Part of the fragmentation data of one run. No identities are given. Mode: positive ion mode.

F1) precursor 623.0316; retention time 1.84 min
331.9446, 13%; 393.9634, 23%
413.9710, 17%; 415.9673, 13%
455.9824, 19%; 475.9901, 23%
477.9855, 35%; 540.0035, 100%
558.0153, 31%; 623.0316, 97%

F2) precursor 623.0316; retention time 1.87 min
331.9441, 12%; 393.9638, 23%
413.9718, 14%; 415.9662, 13%
455.9839, 19%; 475.9903, 21%
477.9855, 35%; 540.0041, 92%
558.0153, 31%; 623.0317, 100%

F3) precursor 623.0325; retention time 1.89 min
331.9442, 10%; 393.9641, 23%
413.9723, 12%; 415.9668, 13%
455.9832, 16%; 475.9905, 22%
477.9857, 35%; 540.0040, 93%
558.0153, 28%; 623.0319, 100%

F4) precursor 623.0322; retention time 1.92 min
331.9452, 12%; 393.9645, 22%
413.9717, 18%; 415.9675, 14%
455.9836, 23%; 475.9896, 23%
477.9855, 39%; 540.0045, 97%
558.0153, 32%; 623.0319, 100%

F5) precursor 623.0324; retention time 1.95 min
331.9438, 12%; 393.9639, 20%
413.9712, 14%; 415.9661, 12%
455.9834, 19%; 475.9908, 23%
477.9857, 38%; 540.0041, 89%
558.0155, 31%; 623.0317, 100%

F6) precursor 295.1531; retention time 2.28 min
91.0245, 15%; 119.0239, 25%
119.0597, 5%; 120.0533, 7%
136.0516, 100%; 137.0554, 10%

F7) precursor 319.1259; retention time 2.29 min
126.0287, 6%; 148.0530, 6%
164.0499, 5%; 173.1086, 15%
261.1140, 33%; 262.1212, 6%
303.1282, 7%; 319.1259, 100%

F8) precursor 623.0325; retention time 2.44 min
331.9445, 12%; 393.9640, 21%
413.9709, 15%; 415.9666, 14%
455.9831, 22%; 475.9906, 22%
477.9865, 37%; 540.0049, 97%
558.0151, 32%; 623.0327, 100%

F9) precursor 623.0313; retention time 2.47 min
331.9435, 11%; 393.9641, 22%
413.9706, 13%; 415.9666, 14%
455.9826, 18%; 475.9899, 22%
477.9852, 37%; 540.0046, 98%
558.0145, 30%; 623.0315, 100%

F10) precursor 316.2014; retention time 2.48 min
81.0381, 12%; 84.0140, 10%
84.0518, 10%; 102.0633, 100%
115.0115, 12%; 123.0916, 29%
142.0262, 10%; 160.0743, 8%
162.0300, 8%; 316.2027, 12%

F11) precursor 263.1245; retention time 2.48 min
70.0327, 7%; 93.0418, 6%
103.0279, 13%; 116.0442, 9%
120.0546, 100%; 142.9775, 5%
147.0315, 12%; 156.0792, 6%
184.1190, 5%; 185.0260, 5%

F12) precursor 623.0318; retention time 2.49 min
331.9444, 12%; 393.9641, 24%
413.9709, 15%; 415.9662, 14%
455.9834, 21%; 475.9908, 21%
477.9857, 38%; 540.0041, 96%
558.0161, 30%; 623.0314, 100%

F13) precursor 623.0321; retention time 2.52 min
331.9454, 12%; 393.9634, 23%
413.9710, 15%; 415.9669, 14%
455.9824, 19%; 475.9897, 21%
477.9857, 36%; 540.0046, 93%
558.0155, 29%; 623.0318, 100%

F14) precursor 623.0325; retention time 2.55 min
331.9435, 13%; 393.9651, 22%
413.9714, 15%; 415.9666, 14%
455.9849, 21%; 475.9905, 24%
477.9855, 37%; 540.0040, 96%
558.0159, 32%; 623.0315, 100%

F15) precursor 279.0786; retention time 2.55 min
92.0202, 24%; 108.0169, 69%
122.0458, 13%; 124.0618, 100%
125.0631, 6%; 155.9897, 48%
186.0143, 40%; 204.0262, 65%
213.0967, 24%; 279.0785, 15%

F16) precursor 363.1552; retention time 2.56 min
116.0437, 3%; 120.0539, 3%
144.0428, 6%; 172.0642, 2%
301.0710, 2%; 305.1473, 34%
306.1491, 5%; 307.1532, 2%
361.1702, 3%; 363.1549, 100%

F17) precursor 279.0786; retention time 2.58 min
92.0199, 29%; 108.0170, 70%
122.0457, 8%; 124.0615, 100%
125.0641, 7%; 155.9894, 46%
186.0139, 26%; 204.0259, 56%
213.0966, 20%; 279.0782, 11%

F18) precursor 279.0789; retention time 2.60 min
92.0201, 25%; 95.0315, 6%
108.0171, 63%; 122.0458, 11%
124.0617, 100%; 155.9897, 43%
186.0143, 26%; 204.0265, 52%
213.0961, 19%; 279.0789, 11%

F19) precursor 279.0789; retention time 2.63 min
92.0199, 29%; 95.0312, 7%
108.0169, 65%; 122.0460, 11%
124.0616, 100%; 155.9895, 41%
186.0140, 24%; 204.0263, 51%
213.0968, 22%; 279.0792, 10%

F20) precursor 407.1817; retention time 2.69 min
120.0548, 4%; 136.0519, 4%
160.0520, 2%; 168.0415, 2%
202.0856, 2%; 235.0809, 2%
349.1743, 42%; 350.1799, 8%
405.1459, 2%; 407.1827, 100%

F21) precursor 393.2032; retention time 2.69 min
86.0624, 7%; 99.0162, 12%
117.0297, 7%; 120.0554, 22%
165.0698, 8%; 231.1169, 7%
234.0848, 10%; 235.0944, 8%
391.1772, 7%; 393.2020, 100%

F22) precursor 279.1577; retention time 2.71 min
69.0374, 18%; 86.0661, 100%
103.0261, 12%; 108.0165, 13%
120.0550, 56%; 124.0616, 22%
131.0256, 7%; 155.9898, 14%
166.0644, 13%; 213.0970, 9%

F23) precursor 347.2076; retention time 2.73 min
102.0287, 9%; 114.0645, 30%
116.0447, 14%; 138.0655, 15%
156.0799, 12%; 170.0971, 9%
173.0708, 10%; 187.1240, 10%
188.1096, 100%; 189.1127, 10%

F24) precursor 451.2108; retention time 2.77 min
116.0445, 1%; 130.0254, 5%
145.0375, 3%; 177.0124, 5%
177.9981, 2%; 199.0529, 2%
202.0878, 1%; 393.2029, 32%
394.2069, 5%; 451.2106, 100%

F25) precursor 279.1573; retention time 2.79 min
86.0674, 5%; 91.0254, 4%
93.0405, 4%; 103.0262, 12%
120.0546, 100%; 121.0576, 6%
124.0614, 4%; 203.9883, 2%
219.0153, 3%; 263.0049, 11%

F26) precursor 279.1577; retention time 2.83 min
86.0656, 12%; 91.0253, 3%
93.0410, 4%; 103.0257, 14%
120.0548, 100%; 121.0597, 8%
124.0642, 5%; 144.0418, 3%
155.9904, 4%; 233.1140, 3%

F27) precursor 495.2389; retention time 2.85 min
136.0524, 1%; 188.1113, 1%
245.1046, 2%; 251.1219, 1%
311.1036, 1%; 437.2328, 24%
438.2310, 6%; 439.2389, 1%
493.2216, 1%; 495.2375, 100%

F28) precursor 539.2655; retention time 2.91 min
116.0436, 1%; 120.0541, 2%
136.0498, 1%; 154.0295, 1%
249.1318, 1%; 481.2571, 15%
482.2639, 3%; 537.2365, 3%
537.2964, 1%; 539.2654, 100%

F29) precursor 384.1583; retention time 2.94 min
84.0141, 10%; 96.0162, 8%
126.0295, 73%; 135.0199, 14%
138.0317, 100%; 144.0426, 31%
168.0440, 18%; 204.0710, 16%
269.0706, 11%; 382.1877, 16%

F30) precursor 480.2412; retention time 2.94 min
121.0754, 10%; 135.0923, 17%
181.1032, 15%; 195.1199, 9%
213.1310, 40%; 214.1379, 9%
316.1661, 17%; 348.1947, 100%
349.1966, 33%; 480.2433, 35%

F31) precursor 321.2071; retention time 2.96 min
120.0548, 80%; 146.0366, 24%
159.0629, 6%; 166.0652, 30%
174.0702, 15%; 189.0370, 6%
216.1223, 10%; 217.0325, 9%
231.0507, 13%; 321.2078, 100%

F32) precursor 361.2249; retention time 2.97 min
84.0131, 6%; 86.0670, 6%
116.0440, 12%; 128.0813, 30%
152.0839, 6%; 170.0973, 32%
171.0992, 10%; 202.1259, 100%
203.1289, 8%; 238.2030, 12%

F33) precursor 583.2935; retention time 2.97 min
232.0982, 2%; 277.1019, 2%
293.0681, 2%; 323.1429, 2%
338.1971, 2%; 525.2885, 12%
526.2858, 2%; 558.0089, 3%
581.2817, 4%; 583.2916, 100%

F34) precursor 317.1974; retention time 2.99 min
98.0675, 21%; 102.0265, 7%
107.0577, 4%; 119.0603, 4%
130.0436, 4%; 158.0960, 100%
159.0701, 10%; 159.0967, 8%
189.0229, 4%; 270.1934, 5%

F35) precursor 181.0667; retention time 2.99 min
72.9051, 5%; 79.0225, 5%
91.9964, 11%; 95.0200, 5%
105.0161, 5%; 105.0409, 7%
125.0349, 16%; 133.0413, 8%
135.0200, 100%; 136.0251, 6%

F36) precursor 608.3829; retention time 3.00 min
89.0298, 80%; 133.0623, 100%
177.0921, 46%; 221.1212, 16%
307.1379, 20%; 309.1721, 14%
381.1734, 14%; 591.3593, 27%
592.3602, 21%; 606.2847, 14%

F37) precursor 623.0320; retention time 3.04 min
331.9449, 14%; 393.9644, 24%
413.9698, 15%; 415.9672, 13%
455.9825, 20%; 475.9902, 23%
477.9859, 37%; 540.0038, 94%
558.0159, 30%; 623.0314, 100%

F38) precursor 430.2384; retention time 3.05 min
81.0391, 3%; 99.0157, 5%
102.0630, 5%; 115.0125, 10%
123.0912, 14%; 159.0436, 37%
216.1068, 100%; 217.1093, 12%
242.1229, 6%; 430.2375, 10%

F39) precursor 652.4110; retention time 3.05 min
89.0291, 50%; 133.0619, 100%
177.0925, 37%; 313.1870, 38%
321.1215, 13%; 349.1447, 13%
635.3904, 17%; 649.3171, 12%
650.2126, 16%; 650.3514, 20%

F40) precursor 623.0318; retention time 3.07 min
331.9444, 12%; 393.9637, 23%
413.9721, 14%; 415.9660, 13%
455.9828, 18%; 475.9904, 21%
477.9849, 35%; 540.0041, 97%
558.0143, 29%; 623.0310, 100%

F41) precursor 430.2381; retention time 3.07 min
99.0152, 7%; 102.0635, 8%
115.0118, 15%; 123.0912, 13%
159.0436, 37%; 160.0475, 5%
216.1060, 100%; 217.1082, 12%
242.1236, 7%; 430.2401, 10%

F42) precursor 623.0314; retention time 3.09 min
331.9442, 11%; 393.9633, 22%
413.9706, 12%; 415.9658, 12%
455.9834, 15%; 475.9891, 17%
477.9853, 34%; 540.0043, 85%
558.0150, 28%; 623.0315, 100%

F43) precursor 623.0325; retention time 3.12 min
393.9632, 24%; 413.9706, 15%
415.9665, 12%; 455.9833, 19%
475.9900, 23%; 477.9851, 37%
540.0041, 97%; 541.0070, 10%
558.0150, 31%; 623.0321, 100%

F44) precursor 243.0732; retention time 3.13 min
130.0399, 10%; 145.0538, 23%
170.0515, 28%; 172.0668, 100%
173.0706, 14%; 198.0484, 76%
199.0508, 11%; 200.0635, 15%
216.0602, 51%; 243.0731, 50%

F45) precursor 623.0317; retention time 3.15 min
331.9448, 13%; 393.9641, 24%
413.9713, 17%; 415.9670, 16%
455.9828, 19%; 475.9889, 21%
477.9862, 41%; 540.0034, 100%
558.0156, 31%; 623.0319, 100%

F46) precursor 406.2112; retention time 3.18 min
86.0665, 3%; 89.0294, 5%
105.0406, 4%; 133.0618, 6%
165.0669, 3%; 389.1849, 5%
391.2033, 6%; 403.7100, 4%
404.1718, 8%; 406.2110, 100%

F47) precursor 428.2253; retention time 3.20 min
89.0298, 8%; 133.0611, 4%
160.0749, 4%; 177.0920, 7%
389.1849, 4%; 425.2119, 10%
425.2464, 5%; 425.7196, 8%
426.2450, 4%; 428.2250, 100%

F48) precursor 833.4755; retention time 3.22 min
86.0650, 7%; 213.1016, 6%
251.0854, 6%; 323.1648, 7%
383.1941, 7%; 421.1611, 6%
469.1909, 8%; 830.3615, 6%
831.4225, 7%; 833.4734, 100%

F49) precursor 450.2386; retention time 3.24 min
133.0598, 6%; 144.0537, 4%
166.0680, 3%; 177.0904, 3%
232.1009, 3%; 447.2310, 9%
447.7328, 5%; 448.1984, 4%
448.2293, 4%; 450.2391, 100%

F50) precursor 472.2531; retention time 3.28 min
133.0616, 3%; 177.0921, 3%
218.0895, 3%; 260.1362, 4%
469.2022, 3%; 469.2457, 8%
469.7461, 6%; 470.2513, 3%
470.3174, 11%; 472.2523, 100%

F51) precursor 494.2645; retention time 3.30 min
89.0309, 4%; 133.0614, 9%
202.1269, 3%; 227.1479, 6%
362.2117, 19%; 363.2167, 3%
491.2549, 8%; 491.7575, 4%
492.2577, 5%; 494.2663, 100%

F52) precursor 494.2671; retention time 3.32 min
89.0293, 48%; 133.0616, 48%
202.1253, 27%; 232.1029, 22%
362.2151, 24%; 491.2124, 25%
491.2521, 23%; 492.2166, 22%
492.2556, 34%; 494.2683, 100%

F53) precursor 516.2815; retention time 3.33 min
89.0288, 3%; 133.0605, 6%
144.0537, 4%; 177.0930, 4%
483.3018, 3%; 513.2696, 6%
513.3125, 3%; 513.7728, 4%
514.2838, 3%; 516.2802, 100%

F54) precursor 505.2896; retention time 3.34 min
89.0300, 18%; 133.0634, 26%
159.0940, 11%; 185.1143, 11%
274.1500, 12%; 485.2772, 13%
485.3230, 26%; 502.2888, 12%
503.2595, 23%; 503.3320, 100%

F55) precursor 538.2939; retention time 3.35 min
89.0315, 2%; 133.0620, 3%
144.0521, 3%; 166.0685, 2%
177.0938, 3%; 221.1218, 2%
535.2787, 6%; 536.2555, 3%
536.2855, 4%; 538.2937, 100%

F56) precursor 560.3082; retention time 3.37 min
133.0605, 5%; 166.0694, 4%
177.0906, 4%; 188.0845, 2%
557.2404, 3%; 557.2980, 6%
558.2546, 3%; 558.3026, 4%
558.3469, 3%; 560.3079, 100%

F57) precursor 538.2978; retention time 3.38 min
89.0291, 23%; 102.0386, 15%
124.0543, 12%; 133.0612, 43%
177.0923, 22%; 535.2253, 13%
535.2820, 36%; 536.2567, 21%
536.2836, 23%; 538.2965, 100%

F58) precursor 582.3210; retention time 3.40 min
89.0303, 3%; 133.0609, 9%
166.0699, 3%; 177.0925, 6%
579.2295, 2%; 579.3093, 8%
579.8156, 2%; 580.2753, 4%
580.3121, 5%; 582.3206, 100%

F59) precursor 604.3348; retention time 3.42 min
89.0293, 4%; 133.0621, 8%
144.0505, 3%; 166.0694, 7%
177.0923, 6%; 221.1231, 2%
601.2581, 2%; 601.3339, 3%
602.2797, 3%; 604.3357, 100%

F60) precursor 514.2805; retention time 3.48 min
125.9967, 25%; 208.0468, 31%
211.1302, 33%; 227.1265, 13%
253.1435, 24%; 335.2272, 100%
336.2326, 28%; 353.2386, 26%
460.2440, 13%; 478.2578, 17%

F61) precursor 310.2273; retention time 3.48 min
95.0561, 6%; 105.0417, 12%
119.0596, 7%; 138.1032, 28%
150.1046, 6%; 157.0788, 12%
264.2197, 8%; 292.2151, 100%
293.2181, 14%; 310.2288, 58%

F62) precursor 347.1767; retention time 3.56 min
159.0589, 31%; 161.0388, 29%
187.0913, 11%; 201.0730, 100%
202.0761, 14%; 213.0741, 16%
227.0915, 33%; 265.1455, 13%
283.1560, 13%; 329.1653, 21%

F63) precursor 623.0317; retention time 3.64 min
393.9643, 17%; 413.9702, 13%
415.9679, 12%; 455.9831, 20%
475.9891, 19%; 477.9857, 32%
540.0045, 90%; 541.0055, 10%
558.0153, 27%; 623.0311, 100%

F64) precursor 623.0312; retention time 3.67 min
331.9444, 11%; 393.9637, 20%
413.9707, 13%; 415.9670, 12%
455.9846, 19%; 475.9910, 20%
477.9859, 35%; 540.0046, 90%
558.0142, 31%; 623.0320, 100%

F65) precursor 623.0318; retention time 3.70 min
331.9454, 9%; 393.9645, 18%
413.9712, 13%; 415.9667, 11%
455.9826, 18%; 475.9898, 19%
477.9858, 33%; 540.0042, 89%
558.0146, 31%; 623.0318, 100%

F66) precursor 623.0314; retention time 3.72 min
331.9438, 12%; 393.9639, 23%
413.9711, 15%; 415.9680, 14%
455.9818, 18%; 475.9891, 22%
477.9849, 37%; 540.0039, 92%
558.0151, 33%; 623.0316, 100%

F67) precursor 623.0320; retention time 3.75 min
331.9448, 13%; 393.9636, 23%
413.9706, 13%; 415.9669, 13%
455.9831, 19%; 475.9908, 20%
477.9869, 39%; 540.0044, 98%
558.0153, 33%; 623.0327, 100%

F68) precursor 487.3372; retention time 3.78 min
107.0575, 9%; 119.0603, 9%
159.0960, 9%; 173.1136, 10%
466.2768, 10%; 467.2798, 9%
469.3228, 13%; 470.3307, 12%
485.2870, 13%; 487.3388, 100%

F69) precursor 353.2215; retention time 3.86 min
109.0725, 6%; 126.0290, 7%
136.0884, 17%; 145.0783, 9%
146.0713, 8%; 147.0954, 9%
159.0951, 8%; 194.0994, 29%
351.2045, 13%; 353.2215, 100%

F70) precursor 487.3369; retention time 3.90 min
133.0763, 15%; 145.0776, 11%
159.0963, 12%; 173.1115, 11%
175.1272, 14%; 453.3290, 12%
466.2778, 13%; 484.2883, 17%
485.2830, 19%; 487.3365, 100%

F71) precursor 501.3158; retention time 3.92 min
107.0583, 21%; 121.0759, 18%
133.0762, 24%; 147.0940, 38%
173.1120, 29%; 175.1287, 26%
187.1285, 21%; 483.3043, 22%
499.3011, 37%; 501.3177, 100%

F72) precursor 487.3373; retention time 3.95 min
121.0749, 25%; 145.0790, 20%
147.0932, 23%; 159.0954, 21%
173.1126, 29%; 187.1298, 26%
189.1452, 21%; 469.3249, 22%
485.2890, 23%; 487.3381, 100%

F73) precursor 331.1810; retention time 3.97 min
145.0418, 13%; 159.0590, 24%
171.0600, 16%; 203.0889, 100%
204.0924, 11%; 215.0898, 14%
229.1064, 8%; 267.1613, 10%
313.1698, 15%; 331.1808, 22%

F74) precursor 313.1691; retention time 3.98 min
131.0612, 12%; 145.0415, 8%
157.0791, 9%; 159.0590, 100%
160.0631, 10%; 185.0766, 13%
211.0949, 11%; 252.1365, 11%
267.1642, 7%; 313.1693, 32%

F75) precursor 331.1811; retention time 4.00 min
145.0419, 14%; 159.0589, 21%
171.0601, 18%; 203.0891, 100%
204.0920, 13%; 215.0897, 17%
229.1064, 9%; 267.1619, 9%
313.1698, 12%; 331.1810, 23%

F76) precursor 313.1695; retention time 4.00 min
131.0608, 10%; 145.0410, 7%
157.0796, 5%; 159.0590, 100%
160.0623, 10%; 185.0774, 14%
197.0783, 6%; 211.0967, 9%
252.1358, 14%; 313.1692, 29%

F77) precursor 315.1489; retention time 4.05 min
157.0425, 9%; 159.0599, 5%
171.0599, 10%; 187.0564, 100%
188.0591, 11%; 199.0574, 17%
213.0741, 24%; 227.1281, 5%
269.1389, 6%; 315.1479, 6%

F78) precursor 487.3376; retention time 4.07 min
133.0772, 28%; 135.0918, 22%
145.0777, 26%; 147.0939, 22%
159.0950, 23%; 187.1281, 32%
189.1451, 29%; 453.3300, 23%
485.2818, 26%; 487.3398, 100%

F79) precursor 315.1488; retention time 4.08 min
145.0435, 5%; 149.0744, 6%
157.0421, 6%; 159.0587, 6%
171.0604, 11%; 187.0564, 100%
188.0604, 13%; 199.0573, 15%
213.0743, 23%; 253.1819, 5%

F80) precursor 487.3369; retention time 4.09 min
95.0566, 33%; 109.0739, 40%
121.0763, 35%; 133.0770, 46%
159.0943, 41%; 175.1286, 31%
189.1432, 31%; 233.1398, 30%
485.3232, 32%; 487.3377, 100%

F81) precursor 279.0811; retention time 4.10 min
129.0442, 2%; 154.0542, 2%
171.0146, 4%; 173.0312, 14%
183.0169, 4%; 201.0285, 100%
202.0328, 11%; 219.0404, 67%
220.0432, 9%; 279.0806, 78%

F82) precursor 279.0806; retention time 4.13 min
94.9759, 2%; 171.0163, 5%
173.0313, 14%; 183.0151, 3%
201.0284, 100%; 202.0314, 11%
219.0409, 79%; 220.0449, 7%
279.0806, 93%

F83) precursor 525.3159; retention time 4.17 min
109.0740, 3%; 135.0903, 5%
137.0339, 4%; 179.0862, 3%
315.1451, 3%; 478.2715, 4%
496.2843, 5%; 522.3402, 4%
523.3002, 14%; 525.3155, 100%

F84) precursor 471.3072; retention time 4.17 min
107.0576, 65%; 109.0736, 64%
119.0596, 64%; 121.0768, 66%
135.0911, 68%; 145.0788, 91%
175.1277, 66%; 187.1289, 100%
189.1438, 71%; 201.1469, 64%

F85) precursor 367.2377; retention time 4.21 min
105.0426, 6%; 107.0598, 9%
133.0740, 5%; 147.0950, 5%
161.1098, 5%; 163.0934, 6%
167.0819, 6%; 277.2056, 5%
365.2185, 11%; 367.2382, 100%

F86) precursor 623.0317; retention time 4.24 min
393.9634, 22%; 413.9699, 13%
415.9661, 15%; 455.9833, 22%
475.9891, 23%; 477.9852, 37%
540.0042, 93%; 558.0154, 33%
621.4177, 12%; 623.0319, 100%

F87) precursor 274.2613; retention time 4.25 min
70.0315, 5%; 88.0456, 8%
93.0402, 2%; 102.0635, 3%
105.0418, 1%; 106.0588, 9%
212.2198, 2%; 230.2333, 4%
256.2489, 25%; 274.2613, 100%

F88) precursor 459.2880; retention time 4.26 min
107.0572, 10%; 135.0925, 6%
173.1127, 7%; 175.1266, 5%
187.1323, 6%; 275.0969, 92%
276.1016, 8%; 441.2776, 100%
442.2798, 28%; 459.2871, 72%

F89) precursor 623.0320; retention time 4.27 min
393.9641, 19%; 413.9708, 13%
415.9652, 13%; 455.9836, 19%
475.9903, 20%; 477.9858, 37%
540.0038, 91%; 558.0145, 30%
621.4171, 19%; 623.0316, 100%

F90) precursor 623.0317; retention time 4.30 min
393.9637, 23%; 413.9708, 14%
415.9658, 14%; 455.9828, 19%
475.9893, 20%; 477.9862, 36%
540.0036, 92%; 558.0146, 31%
621.4175, 19%; 623.0313, 100%

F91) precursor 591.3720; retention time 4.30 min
407.1837, 14%; 408.1884, 2%
533.3643, 4%; 534.3669, 2%
573.3599, 29%; 574.3633, 11%
575.3665, 2%; 589.2955, 2%
589.3475, 2%; 591.3709, 100%

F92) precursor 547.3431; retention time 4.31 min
305.1479, 3%; 363.1556, 37%
364.1608, 7%; 529.3311, 39%
530.3366, 16%; 531.3287, 4%
544.4319, 7%; 545.3042, 6%
545.4360, 4%; 547.3433, 100%

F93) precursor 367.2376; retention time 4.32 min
107.0571, 10%; 123.0907, 4%
143.0608, 4%; 175.0959, 4%
209.0992, 4%; 254.1856, 4%
334.3029, 5%; 365.2196, 11%
365.2597, 5%; 367.2375, 100%

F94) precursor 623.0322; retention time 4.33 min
393.9644, 20%; 413.9704, 11%
415.9649, 12%; 455.9820, 17%
475.9908, 20%; 477.9855, 37%
540.0038, 89%; 541.0063, 9%
558.0153, 28%; 623.0316, 100%

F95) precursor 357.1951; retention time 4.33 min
121.0742, 5%; 155.0629, 12%
159.0971, 6%; 197.1134, 4%
211.1331, 6%; 253.1819, 17%
254.1824, 6%; 299.1898, 4%
355.1786, 5%; 357.1955, 100%

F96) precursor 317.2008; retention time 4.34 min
105.0412, 9%; 121.0749, 17%
131.0620, 9%; 135.0924, 8%
145.0778, 11%; 147.0936, 8%
149.0733, 100%; 163.0894, 9%
189.1077, 9%; 271.1911, 16%

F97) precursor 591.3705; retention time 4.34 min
259.1538, 2%; 407.1814, 11%
533.3590, 4%; 573.3606, 15%
574.3677, 4%; 588.3206, 2%
588.3709, 2%; 589.2841, 3%
589.3332, 5%; 591.3723, 100%

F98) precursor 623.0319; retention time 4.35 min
331.9451, 10%; 393.9641, 20%
413.9714, 13%; 415.9671, 12%
455.9828, 18%; 475.9895, 20%
477.9861, 34%; 540.0040, 91%
558.0159, 32%; 623.0317, 100%

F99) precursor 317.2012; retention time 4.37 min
105.0417, 10%; 121.0749, 18%
131.0609, 13%; 147.0936, 10%
149.0729, 100%; 150.0759, 12%
163.0896, 13%; 189.1114, 10%
253.1801, 11%; 271.1913, 13%

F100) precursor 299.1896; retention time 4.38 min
130.0541, 4%; 131.0608, 11%
145.0781, 100%; 146.0822, 11%
147.0937, 5%; 169.0799, 8%
171.0962, 4%; 197.1140, 10%
284.1645, 8%; 299.1893, 30%

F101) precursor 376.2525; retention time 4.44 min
208.1280, 5%; 209.1110, 18%
218.1130, 9%; 275.1626, 11%
292.1906, 31%; 293.1765, 18%
302.1753, 31%; 303.1794, 4%
358.2391, 4%; 376.2525, 100%

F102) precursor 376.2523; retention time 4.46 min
208.1277, 5%; 209.1118, 19%
218.1128, 8%; 275.1621, 12%
292.1903, 26%; 293.1756, 18%
302.1751, 35%; 303.1786, 5%
358.2403, 4%; 376.2523, 100%

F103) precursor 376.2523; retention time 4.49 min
209.1112, 21%; 218.1096, 17%
292.1905, 30%; 293.1766, 20%
302.1755, 55%; 347.0822, 25%
358.0737, 11%; 360.0539, 12%
361.0576, 8%; 376.2513, 100%

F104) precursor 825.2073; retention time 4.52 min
91.0246, 3%; 119.0236, 4%
147.0215, 100%; 148.0246, 13%
287.0450, 4%; 335.2094, 27%
336.2149, 6%; 365.2179, 3%
481.2873, 3%; 509.3202, 4%

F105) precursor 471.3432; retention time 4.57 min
145.0784, 21%; 159.0953, 19%
175.1280, 26%; 177.1442, 25%
187.1294, 44%; 189.1444, 30%
201.1459, 100%; 203.1622, 20%
205.1414, 67%; 407.3236, 25%

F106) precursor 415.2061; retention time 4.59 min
91.0246, 4%; 107.0584, 12%
119.0593, 100%; 120.0633, 10%
133.0399, 4%; 135.0563, 19%
136.0596, 2%

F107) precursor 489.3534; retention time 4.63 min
147.0941, 21%; 175.1284, 14%
187.1289, 20%; 189.1448, 15%
201.1458, 23%; 205.1409, 25%
441.3319, 14%; 451.3159, 19%
469.3274, 12%; 487.3383, 100%

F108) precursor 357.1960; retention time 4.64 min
119.0573, 7%; 131.0596, 6%
171.0951, 6%; 205.1031, 5%
357.1957, 100%

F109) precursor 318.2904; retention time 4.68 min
81.0391, 10%; 83.0547, 10%
252.2545, 26%; 254.2707, 20%
264.2554, 31%; 270.2665, 40%
282.2672, 100%; 283.2701, 14%
300.2788, 39%; 318.2904, 13%

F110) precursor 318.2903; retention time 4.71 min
83.0540, 11%; 252.2552, 28%
254.2697, 23%; 264.2555, 26%
270.2656, 54%; 271.2701, 10%
282.2666, 100%; 283.2709, 14%
300.2782, 44%; 318.2910, 19%

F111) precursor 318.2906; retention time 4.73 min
95.0567, 16%; 252.2545, 28%
256.2491, 14%; 261.1356, 13%
264.2544, 33%; 270.2650, 45%
282.2674, 100%; 283.2704, 17%
300.2773, 49%; 318.2894, 22%

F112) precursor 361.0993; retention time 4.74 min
314.0458, 62%; 315.0549, 37%
318.0787, 23%; 328.0626, 23%
329.0693, 100%; 330.0773, 56%
333.1020, 25%; 343.0874, 57%
346.0742, 39%; 361.0996, 30%

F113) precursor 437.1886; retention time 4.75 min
107.0572, 6%; 147.0952, 7%
149.1084, 9%; 159.0962, 11%
161.0748, 6%; 199.1281, 9%
303.1089, 11%; 394.3232, 7%
435.2788, 6%; 437.1892, 100%

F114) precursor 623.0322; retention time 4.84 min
331.9446, 11%; 393.9642, 21%
413.9713, 15%; 415.9662, 14%
455.9835, 20%; 475.9899, 21%
477.9856, 38%; 540.0038, 97%
558.0161, 31%; 623.0319, 100%

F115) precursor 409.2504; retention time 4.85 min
156.0162, 7%; 169.0258, 38%
170.0294, 9%; 265.1265, 5%
280.1525, 17%; 281.1242, 46%
321.1563, 100%; 322.1651, 12%
407.2335, 6%; 409.2501, 10%

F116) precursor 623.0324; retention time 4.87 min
331.9448, 11%; 393.9640, 20%
413.9706, 14%; 415.9664, 11%
455.9831, 22%; 475.9908, 20%
477.9866, 33%; 540.0040, 90%
558.0156, 28%; 623.0322, 100%

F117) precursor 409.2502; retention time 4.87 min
156.0188, 14%; 169.0262, 35%
225.0918, 8%; 280.1492, 17%
281.1234, 52%; 282.1263, 12%
293.1616, 11%; 321.1576, 100%
322.1624, 19%; 409.2450, 12%

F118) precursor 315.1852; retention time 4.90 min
145.0419, 9%; 147.0583, 7%
157.0432, 7%; 171.0599, 17%
187.0930, 100%; 188.0956, 13%
199.0937, 15%; 213.1103, 16%
227.1275, 7%; 315.1855, 11%

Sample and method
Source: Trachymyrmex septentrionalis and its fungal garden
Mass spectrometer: impact HD
Study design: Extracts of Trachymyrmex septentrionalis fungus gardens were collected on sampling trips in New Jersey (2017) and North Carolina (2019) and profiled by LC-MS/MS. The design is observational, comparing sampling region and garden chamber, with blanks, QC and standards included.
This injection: material: diseased trash pile; latitude and longitude as deposited: 34.58 N, 78.45 W; extract: dichloromethane:methanol 2:1
Project: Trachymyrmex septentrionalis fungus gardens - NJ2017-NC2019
